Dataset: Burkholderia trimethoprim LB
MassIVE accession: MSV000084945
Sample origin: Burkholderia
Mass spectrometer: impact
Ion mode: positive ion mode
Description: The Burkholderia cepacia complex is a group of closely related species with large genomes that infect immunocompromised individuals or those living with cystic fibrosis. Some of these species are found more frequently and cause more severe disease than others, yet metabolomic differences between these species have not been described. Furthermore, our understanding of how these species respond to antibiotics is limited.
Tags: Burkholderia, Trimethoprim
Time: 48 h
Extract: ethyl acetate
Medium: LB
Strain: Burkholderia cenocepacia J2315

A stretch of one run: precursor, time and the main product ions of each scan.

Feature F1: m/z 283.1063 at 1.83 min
```text
283.1063/1000;
84.9593/117
```

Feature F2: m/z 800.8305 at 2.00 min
```text
280.0982/1000;
540.2124/250;
540.7142/151;
283.1072/128;
345.0771/111;
410.1551/97;
363.0876/74;
410.6573/66;
541.2153/65;
281.0995/59;
605.1907/37;
261.1243/25;
282.0955/21;
543.2188/18
```

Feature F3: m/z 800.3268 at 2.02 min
```text
280.0983/1000;
540.2119/203;
540.7122/144;
410.1553/83;
345.0769/65;
283.1056/60;
281.1011/55;
541.2100/41;
410.6585/40;
363.0876/33;
282.0952/27;
670.7684/23;
261.1250/22;
605.1916/21;
541.7148/20
```

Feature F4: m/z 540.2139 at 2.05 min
```text
283.1066/1000;
280.0983/271;
284.1092/111;
345.0771/42;
299.0727/42;
261.1243/39;
317.0833/39;
335.0910/33;
410.1545/28;
410.6545/22
```

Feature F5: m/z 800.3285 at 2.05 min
```text
280.0981/1000;
540.2131/240;
540.7145/141;
410.1563/109;
283.1077/78;
541.2145/77;
281.1003/69;
345.0753/37;
410.6578/32;
261.1254/25
```

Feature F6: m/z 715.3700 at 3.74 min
```text
313.1088/1000;
295.0981/978;
505.2335/646;
331.1201/539;
523.2437/244;
506.2362/170;
314.1127/163;
296.1009/126;
524.2468/75;
226.1211/74;
332.1222/67;
249.0932/54;
713.4205/54;
267.1031/53;
84.9600/45;
285.1129/41;
315.1118/22
```

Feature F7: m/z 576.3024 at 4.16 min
```text
576.3004/1000;
217.1201/353;
314.1728/281;
70.0644/187;
183.1506/159;
266.1267/148;
110.0709/148;
235.1213/134;
363.1788/129;
211.1448/126;
223.1559/109;
175.0920/104;
251.1532/85;
127.0867/79;
330.0853/70;
229.1552/54
```

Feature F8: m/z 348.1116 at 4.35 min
```text
348.1100/1000;
139.0852/698;
196.0968/183
```

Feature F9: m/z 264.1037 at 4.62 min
```text
264.1039/1000;
262.0994/465;
217.0768/184;
199.0650/104;
218.0819/65;
70.0647/63
```

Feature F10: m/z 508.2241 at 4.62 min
```text
267.1121/1000;
264.1039/374;
268.1149/43;
386.1634/34;
265.1077/30;
245.1301/24;
386.6652/18;
283.0770/17
```

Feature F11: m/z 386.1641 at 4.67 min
```text
264.1037/1000;
283.0773/186;
301.0888/132;
265.1068/89;
245.1311/82;
120.0821/63;
70.0645/46;
228.0850/46;
319.0992/43;
217.1360/33;
151.0493/27;
129.0527/26;
227.0766/25;
154.0735/24
```

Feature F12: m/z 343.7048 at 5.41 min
```text
70.0647/1000;
229.1564/535;
214.1313/353;
112.0876/193;
169.1102/180;
186.1369/129;
155.0836/93;
197.1049/91;
127.0873/89;
217.1359/76;
156.0959/65;
230.1614/64;
255.9932/54;
278.1598/54;
140.0838/51;
71.0685/50;
120.0812/45
```

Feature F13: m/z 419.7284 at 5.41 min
```text
230.1153/1000;
70.0647/493;
155.0833/297;
217.1353/196;
183.1512/156;
365.2189/117;
245.1309/105;
231.1199/103;
213.0882/92;
337.2253/91;
252.1362/59;
133.0629/54;
127.0878/50;
240.1715/48;
120.0822/46;
218.1389/36;
86.0964/34;
399.2039/30;
156.0849/27;
338.2273/25
```

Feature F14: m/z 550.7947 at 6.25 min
```text
230.1154/1000;
70.0647/264;
337.2261/179;
136.0769/168;
155.0832/136;
183.1511/135;
235.1460/128;
231.1189/123;
263.1408/120;
217.1353/113;
550.7932/104;
213.0889/98;
229.1562/95;
245.1306/90;
252.1358/86;
211.1461/66;
365.2205/66;
419.7275/56;
133.0620/50;
72.0802/40;
240.1732/33;
507.2582/33;
338.2279/31;
420.2276/26;
116.0715/23;
86.0970/22;
264.1444/22;
184.1541/21;
399.2021/21
```

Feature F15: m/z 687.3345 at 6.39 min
```text
229.1566/1000;
687.3301/641;
440.2515/228;
70.0650/195;
212.1044/191;
217.0837/189;
230.1599/133;
288.1212/125;
534.2206/92;
441.2536/73;
167.0830/71;
619.2704/53;
185.0935/52;
183.1519/47;
678.8268/47;
189.0899/46;
343.1996/41;
309.1471/39;
184.1099/38;
314.1512/33;
218.0877/31;
195.0792/29;
86.0967/28
```

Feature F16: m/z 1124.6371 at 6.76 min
```text
1124.6322/1000;
926.4959/405;
583.3250/228;
927.4999/202;
781.4608/149;
344.1821/90;
342.1837/83;
584.3262/68;
455.2659/67;
782.4634/61;
928.5027/56;
472.2426/46;
472.2927/30;
454.2332/29;
199.1466/26;
343.1851/19
```

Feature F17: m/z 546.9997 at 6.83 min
```text
274.0042/1000;
231.9937/289;
276.0004/114;
275.0074/104;
184.9977/40;
198.0047/35;
227.0078/32;
233.9910/29
```

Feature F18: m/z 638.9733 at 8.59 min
```text
319.9915/1000;
277.9816/396;
320.9946/182;
321.9886/159;
262.9579/116;
279.9785/52;
278.9848/51;
272.9962/23
```

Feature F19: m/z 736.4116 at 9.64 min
```text
139.0512/1000;
736.4103/688;
734.3960/488;
147.1139/430;
145.0984/318;
128.0714/307;
130.0871/275;
70.0278/152;
84.0805/134;
216.1360/110;
214.1203/104;
197.0940/88;
140.0544/84;
362.2703/44;
74.0230/44;
82.0649/43;
337.2390/42;
330.2437/39;
129.1033/36;
362.0010/36;
268.1315/34;
129.0747/33;
148.1178/32;
146.1016/30;
376.2600/30;
266.1157/26;
84.0442/25;
348.2538/23;
199.1089/22;
388.2503/21;
153.0667/21;
196.1101/21;
266.1785/21;
313.2177/20;
127.0871/19;
287.2021/19
```

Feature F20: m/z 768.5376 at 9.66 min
```text
398.2421/1000;
376.2602/308;
393.2862/122;
377.2636/67;
394.2911/33;
399.2472/25;
582.8562/12
```

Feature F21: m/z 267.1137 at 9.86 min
```text
224.2385/1000;
95.0853/150;
81.0695/94;
109.1022/58;
67.0531/31;
79.0540/26;
123.1171/24;
83.0848/23
```

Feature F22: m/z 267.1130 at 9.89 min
```text
224.2389/1000;
95.0853/142;
81.0693/85;
109.1014/48
```

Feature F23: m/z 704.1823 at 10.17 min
```text
289.9804/1000;
290.9829/150;
291.9776/131;
119.0862/49;
415.2110/28;
274.9577/19;
135.0802/18;
242.9843/11
```

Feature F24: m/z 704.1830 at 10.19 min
```text
289.9809/1000;
290.9831/148;
291.9765/120;
119.0862/57;
415.2100/26;
135.0810/18;
274.9568/14
```

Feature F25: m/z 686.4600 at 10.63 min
```text
119.0859/1000;
415.2125/501;
135.0813/328;
226.2539/302;
272.2591/227;
416.2151/124;
281.1403/78;
227.2579/67;
120.0894/67;
273.2640/40;
133.0653/36;
136.0833/36;
107.0856/34;
129.0560/30
```

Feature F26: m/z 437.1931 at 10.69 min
```text
437.1937/1000;
229.1190/135;
230.1222/22;
303.1226/20;
317.9753/17;
435.2466/13
```

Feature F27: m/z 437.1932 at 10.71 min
```text
437.1933/1000;
229.1187/106;
317.9760/19;
230.1220/19
```

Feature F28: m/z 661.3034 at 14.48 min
```text
661.3011/1000;
455.1376/244;
605.2413/149;
456.1390/39
```

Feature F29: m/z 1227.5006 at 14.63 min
```text
1227.5061/1000
```

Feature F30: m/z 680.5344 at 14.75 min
```text
353.2675/1000;
350.2592/419;
515.3962/190;
350.7610/179;
354.2709/154;
515.8980/124;
231.1446/67;
351.2629/49;
516.4000/45;
387.2434/17;
359.2642/13;
516.9020/10
```

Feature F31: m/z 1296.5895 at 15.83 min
```text
659.2866/1000;
1296.5883/421;
660.2907/363;
977.9366/142;
977.4344/132;
1293.5880/118;
1293.0836/105;
978.4395/91;
1294.0894/86;
661.2942/74;
1294.5883/73;
637.3064/54;
1292.5765/40;
978.9441/36;
975.4409/36;
1294.2468/32;
974.9375/28;
638.3073/25;
1293.9141/23;
659.7866/23;
1295.0883/23;
1294.9100/19;
975.9485/19;
974.4235/17;
662.2983/14;
639.3138/13;
677.2955/12
```

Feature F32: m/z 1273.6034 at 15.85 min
```text
637.3049/1000;
1273.6007/440;
638.3082/346;
581.2427/144;
639.3118/65;
582.2460/42
```

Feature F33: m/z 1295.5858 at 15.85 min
```text
659.2861/1000;
1295.5829/470;
660.2899/344;
1293.5851/155;
1293.0807/147;
977.9348/142;
977.4324/121;
637.3051/95;
1294.0852/82;
978.4337/77;
1292.5734/71;
661.2912/70;
638.3069/50;
974.9366/45;
975.4530/35;
978.9390/30;
1293.9115/29;
974.4268/27;
659.7857/26;
975.9508/16;
639.3129/11;
654.3367/11
```

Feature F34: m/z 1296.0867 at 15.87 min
```text
659.2869/1000;
660.2903/358;
1296.0858/346;
977.9351/163;
977.4345/149;
978.4384/105;
1293.5928/85;
661.2938/78;
637.3054/66;
1293.0868/64;
1294.0966/49;
978.9388/40;
659.7879/37;
638.3090/35;
975.4565/27;
1292.5753/26;
974.9500/24;
1294.2527/20;
975.9610/18;
1293.9172/18;
677.2986/16;
979.4429/11
```

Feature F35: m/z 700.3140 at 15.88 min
```text
659.2862/1000;
660.2903/384;
563.5030/344;
661.2941/68;
95.0857/40;
294.2816/34;
135.1177/29;
109.1017/27;
564.5090/25;
83.0860/23;
239.2386/22;
97.1014/21;
81.0699/20;
313.2755/19;
121.1014/19;
677.2969/18;
123.1174/17;
325.2753/14;
391.1652/12;
85.1013/12;
233.2296/10
```

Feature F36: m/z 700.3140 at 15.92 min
```text
659.2870/1000;
563.5038/435;
660.2901/380;
661.2949/62;
95.0860/50;
294.2810/33;
109.1018/29;
564.5071/25;
239.2384/25;
81.0699/25;
97.1017/24;
83.0859/20;
325.2754/20;
121.1018/19;
123.1192/18;
85.1013/18;
677.2961/18;
135.1170/17;
313.2761/15;
391.1647/13;
233.2282/13;
282.2816/11
```

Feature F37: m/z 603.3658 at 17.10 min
```text
603.3660/1000;
243.0656/101;
218.1295/40;
257.0796/33
```

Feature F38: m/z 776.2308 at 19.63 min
```text
355.0716/1000;
371.1031/994;
223.0657/696;
281.0538/573;
299.0640/424;
267.0017/410;
445.1219/402;
73.0461/364;
356.0717/329;
372.1049/289;
341.0208/286;
285.0118/285;
359.0312/262;
603.5353/249;
297.0855/221;
225.0446/214;
149.0460/182;
373.1015/170;
446.1239/169;
776.2307/167;
357.0701/162;
147.0675/157;
207.0349/153;
503.1097/148;
429.0890/140;
342.0201/119;
167.0577/107;
282.0530/105;
604.5380/100;
224.0675/99;
300.0645/99;
447.1188/90;
360.0327/89;
283.0524/79;
430.0934/78;
519.1377/76
```

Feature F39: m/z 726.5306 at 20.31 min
```text
119.0857/1000;
726.5237/278;
120.0895/99;
681.4684/93;
135.0796/65;
129.0550/61;
682.4736/49;
111.0443/45;
91.0538/41
```

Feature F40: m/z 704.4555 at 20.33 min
```text
704.4554/1000;
563.5023/166;
564.5070/91
```
